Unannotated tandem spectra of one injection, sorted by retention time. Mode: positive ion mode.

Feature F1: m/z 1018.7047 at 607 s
strong (>30%): 226.953 1018.706
medium (5-30%): 988.653 989.152 989.688 990.696 1015.019 1016.214 1016.737
weak (<5%): 131.038 158.961 200.954 203.025 232.906 243.943 268.959 308.993 366.939 404.926 410.855 430.911 540.880 566.879 667.784 783.548 836.423 853.829 879.864 982.184 988.900 990.199 994.668 1001.655 1009.675 1015.743 1016.676

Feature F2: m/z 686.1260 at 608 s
strong (>30%): 686.131
medium (5-30%): 158.964 175.133 226.952 305.865 667.459 667.794 684.465
weak (<5%): 87.046 186.122 243.936 247.831 287.178 430.919 447.299 447.908 666.775 668.125 683.436

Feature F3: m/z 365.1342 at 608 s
strong (>30%): 365.136
medium (5-30%): 90.977 158.962 226.951
weak (<5%): 90.862 106.968 138.052 159.968 162.997 184.890 206.988 211.129 227.157 243.097 250.881 252.874 277.103 279.201 296.763 296.955 298.997 299.985 307.152 308.151 316.944 320.869 352.356 361.803 363.188 363.242

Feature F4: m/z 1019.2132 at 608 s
strong (>30%): 1017.688 1019.213
medium (5-30%): 158.967 226.953 337.105 430.909 988.660 989.167 989.686 990.188 990.683 994.691 995.199 1015.708
weak (<5%): 87.042 184.891 200.949 265.958 362.926 404.915 540.902 544.842 639.736 787.847 806.555 828.836 862.396 960.101 1009.902 1015.090 1015.206 1016.180 1016.343 1016.721 1017.227 1017.509

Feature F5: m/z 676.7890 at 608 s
strong (>30%): 117.091 226.951 337.103 365.134 676.792
medium (5-30%): 90.976 158.959 200.950 206.144 247.156 338.111 365.222 366.139 396.370 404.910 409.769 430.908 469.918 496.839 531.318 558.879 576.071 628.560 631.398

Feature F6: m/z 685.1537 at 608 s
strong (>30%): 158.964 226.950 244.172 344.913 447.292 642.347 662.785 666.209 667.438 667.795 681.470 681.770 683.455 685.155
medium (5-30%): 117.093 161.088 233.175 247.827 313.206 331.216 371.246 601.798 605.094 680.807

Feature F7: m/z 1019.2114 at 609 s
strong (>30%): 1017.693 1019.212
medium (5-30%): 226.950 362.926 988.660 989.700
weak (<5%): 101.076 229.140 244.176 430.915 621.421 667.783 694.899 737.516 744.856 850.761 916.346 921.588 989.181 990.189 990.535 991.178 991.675 994.000 994.687 995.691 998.995 1002.164 1012.493 1015.728 1016.114 1016.721 1017.080 1017.185 1017.259 1017.489

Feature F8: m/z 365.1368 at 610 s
strong (>30%): 365.135
medium (5-30%): 90.977 158.964 226.951
weak (<5%): 159.965 209.080 227.954 243.096 363.141 363.248

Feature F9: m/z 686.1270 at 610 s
strong (>30%): 686.125
medium (5-30%): 226.949 667.787 668.138 684.447
weak (<5%): 87.044 243.943 363.915 409.266 563.379 639.026 667.450 671.453 671.808 682.486 683.415

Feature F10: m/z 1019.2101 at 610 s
strong (>30%): 1017.685 1019.212
medium (5-30%): 226.954 995.677 1016.728
weak (<5%): 145.088 203.120 217.080 258.909 261.141 298.986 301.892 362.932 376.866 443.259 688.452 745.012 834.610 853.589 888.087 950.820 971.694 989.159 989.654 990.145 994.670 995.183 996.369 1012.250 1015.708 1015.989 1016.048 1016.230 1016.432 1017.201 1017.234

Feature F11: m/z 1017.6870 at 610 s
strong (>30%): 1017.688
medium (5-30%): 200.958 226.954 270.967 362.922 682.950 989.161 994.686 995.166 1015.706 1015.758
weak (<5%): 90.978 158.967 175.044 255.155 284.919 336.927 389.271 393.742 429.286 430.907 469.920 472.973 513.495 608.846 621.411 634.856 783.204 783.892 860.288 946.244 955.874 966.645 982.192 995.671 1014.827

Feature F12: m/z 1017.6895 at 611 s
strong (>30%): 1017.687
medium (5-30%): 226.957 362.921 430.909 994.684 995.203 995.687 1015.709
weak (<5%): 158.963 259.898 273.076 349.214 472.802 691.951 745.402 767.670 783.548 795.560 911.701 923.564 943.136 951.668 981.212 985.133 989.673 990.214 990.698 996.206 1009.742 1013.675 1013.832 1014.741 1015.196 1016.017

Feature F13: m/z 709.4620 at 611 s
strong (>30%): 686.448 686.805 687.139 687.476
medium (5-30%): 200.948 226.950 298.967 352.902 362.930 365.135 366.132 376.976 401.943 408.948 502.921 639.497 660.979 686.128 687.739 687.817 695.234 695.713 706.139 706.449 706.583 706.825 707.484 707.540
weak (<5%): 380.239 506.902 546.398 563.353 662.588 683.504 694.600 695.982

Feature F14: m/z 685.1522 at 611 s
strong (>30%): 87.045 175.133 200.125 226.950 228.815 273.184 325.219 362.922 505.339 671.109 677.310 679.460 681.462 683.431
medium (5-30%): 285.846 387.232 531.311

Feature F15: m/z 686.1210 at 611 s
strong (>30%): 686.124
medium (5-30%): 226.952
weak (<5%): 158.963 447.286 563.388 621.417 667.446 667.787 679.467 681.119 683.036 683.447 684.461

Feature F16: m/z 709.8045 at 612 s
strong (>30%): 686.458 686.800 687.144 687.470
medium (5-30%): 200.952 226.952 362.930 365.130 686.040 686.127 687.802 688.153 688.466 694.979 706.143 706.533 706.831 709.805
weak (<5%): 230.987 295.828 329.206 340.273 546.558 640.410 667.101 686.717 687.349 687.393 689.120 694.111 706.478 707.440

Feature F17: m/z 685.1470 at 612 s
strong (>30%): 117.091 226.950 267.177 389.269 505.341 545.405 563.379 621.427 632.927 670.785 677.434 679.471 680.721 681.473 683.389 683.442

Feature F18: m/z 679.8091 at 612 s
strong (>30%): 365.135 677.123 677.414 677.462
medium (5-30%): 90.978 99.080 157.122 158.967 175.134 186.124 200.953 226.955 243.947 244.163 258.165 313.201 329.197 337.105 366.141 367.143 371.159 380.255 409.275 437.781 467.313 497.342 525.349 574.386 621.422 631.393 670.460 676.796 676.948 677.364 677.503 677.917

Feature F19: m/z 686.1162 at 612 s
strong (>30%): 686.121
medium (5-30%): 81.030 226.949 286.859 684.461
weak (<5%): 87.045 186.123 287.191 325.219 409.266 438.287 467.315 496.331 621.419 679.456 679.819

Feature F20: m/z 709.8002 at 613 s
strong (>30%): 686.806 687.137 687.474
medium (5-30%): 226.950 337.108 365.142 686.130 686.456 687.809 688.144 688.476 694.985 706.137 706.811 707.473
weak (<5%): 200.952 336.908 362.933 366.147 561.373 633.848 651.895 657.964 667.790 678.668 685.520 686.896 687.371 695.238 695.714 695.985 705.460 706.468

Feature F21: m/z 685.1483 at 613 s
strong (>30%): 158.965 215.150 226.949 244.162 247.830 331.213 362.926 389.241 447.291 524.842 562.376 564.379 621.420 670.780 671.112 679.460 681.475 681.783 683.443 685.157

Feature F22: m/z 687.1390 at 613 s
strong (>30%): 687.139
medium (5-30%): 685.438
weak (<5%): 99.079 117.091 157.121 247.830 267.171 363.913 409.268 447.296 467.811 496.337 505.332 679.459 683.467 684.810 685.152 685.247 685.356

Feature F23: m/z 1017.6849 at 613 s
strong (>30%): 1017.684
medium (5-30%): 226.951 994.683 995.689 1015.712
weak (<5%): 87.045 158.961 270.970 329.246 342.045 355.289 362.934 382.971 430.913 446.885 447.317 488.868 648.417 676.554 737.532 854.615 878.746 894.070 899.581 911.226 965.663 989.149 995.178 996.170 997.160 1006.597 1015.211

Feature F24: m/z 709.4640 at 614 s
strong (>30%): 686.799 687.140 687.472
medium (5-30%): 226.952 365.136 686.120 686.463 687.806 688.136 705.453 705.808 706.141 706.487 707.491
weak (<5%): 158.961 162.998 298.962 350.979 366.136 430.909 435.015 447.296 563.364 610.175 662.322 671.133 686.730 687.313 687.386 688.443 695.219 695.452 695.709 706.410 706.559 706.722

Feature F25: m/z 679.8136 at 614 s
strong (>30%): 337.104 365.137 438.287 676.791 677.125 677.420
medium (5-30%): 87.042 99.082 117.092 175.132 186.120 226.948 244.169 247.830 273.188 286.763 325.217 366.132 380.252 389.254 409.262 429.289 447.295 448.284 467.310 467.815 496.836 505.338 506.337 525.345 551.339 553.360 554.375 631.410 661.454 663.457

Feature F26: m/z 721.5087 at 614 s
strong (>30%): 685.437
medium (5-30%): 226.955 686.442 721.508
weak (<5%): 87.046 158.970 159.972 175.032 216.931 224.958 243.930 311.010 337.123 362.928 371.228 386.936 420.889 430.919 439.195 440.221 447.893 495.270 551.322 552.330 663.414 663.452 665.497 683.029 684.453 685.540 686.201 699.460 703.471 704.457

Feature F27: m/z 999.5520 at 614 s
strong (>30%): 337.105
medium (5-30%): 338.108 685.437 686.441
weak (<5%): 226.950 339.110 362.925 430.919 687.434 999.547

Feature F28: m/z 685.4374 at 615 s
strong (>30%): 685.438
weak (<5%): 685.155 685.216 685.826

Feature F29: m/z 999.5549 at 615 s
strong (>30%): 337.105
medium (5-30%): 338.108 685.437 686.440
weak (<5%): 226.952 337.023 339.113 687.440

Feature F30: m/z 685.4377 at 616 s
strong (>30%): 685.437

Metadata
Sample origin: Homo sapiens
Acquired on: maXis
Sample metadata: material: feces
Project: Danone fermentation study
MassIVE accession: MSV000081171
